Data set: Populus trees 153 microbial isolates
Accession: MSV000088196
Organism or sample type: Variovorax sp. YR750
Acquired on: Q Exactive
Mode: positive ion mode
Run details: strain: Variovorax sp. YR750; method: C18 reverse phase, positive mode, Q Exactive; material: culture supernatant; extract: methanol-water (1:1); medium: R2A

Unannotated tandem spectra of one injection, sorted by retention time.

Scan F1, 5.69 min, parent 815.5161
221.1169=1
235.1192=8
473.2395=5
474.2420=1
491.2133=1
491.2505=49
492.2537=6
545.2971=1
563.3083=13
564.3114=2
779.4951=1
797.5067=15
798.5119=4
815.5170=100

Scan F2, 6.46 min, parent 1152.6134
128.0687=5
263.0075=2
339.8079=2
642.5664=2
788.5967=2
815.3544=5
1078.6138=5
1108.5870=8
1116.3840=2
1116.6033=2
1127.1843=2
1134.5989=11
1135.6024=3
1152.6149=100

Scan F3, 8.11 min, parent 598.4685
121.1012=3
123.0416=5
123.0805=4
147.1167=4
149.1327=5
181.1584=3
193.1224=5
205.1221=5
221.1172=4
237.1487=100
238.1521=7
261.2215=5
279.2322=12
314.6671=2

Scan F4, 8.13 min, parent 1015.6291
112.8429=1
112.8473=6
112.9588=2
365.2414=2
367.2454=1
379.2571=7
513.3036=1
535.3721=10
536.3754=1
549.3878=18
550.3910=3
659.3618=7
673.3777=1
1015.6296=100

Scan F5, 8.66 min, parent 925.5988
102.9551=1
309.9482=1
381.2631=1
421.2679=21
422.2718=3
456.5280=1
501.3656=1
527.3195=4
591.3987=32
592.4019=4
835.5648=1
865.5672=1
894.5070=1
925.5980=100

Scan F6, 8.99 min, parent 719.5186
121.8973=1
209.0787=1
210.2201=1
314.7501=1
361.2464=1
379.2571=23
380.2601=2
499.3774=1
531.3764=1
549.3875=20
550.3923=3
602.4029=1
664.1686=1
719.5189=100

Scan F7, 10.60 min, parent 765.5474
128.1557=1
242.8992=1
313.2733=1
325.2740=1
379.4162=1
389.6533=1
497.3091=7
498.3127=1
509.3091=15
510.3127=2
539.3119=1
705.1633=1
765.5476=100

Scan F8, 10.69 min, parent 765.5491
127.0392=1
313.2746=1
325.2741=1
487.3268=1
497.3091=9
498.3116=1
509.3089=19
510.3128=2
765.5490=100
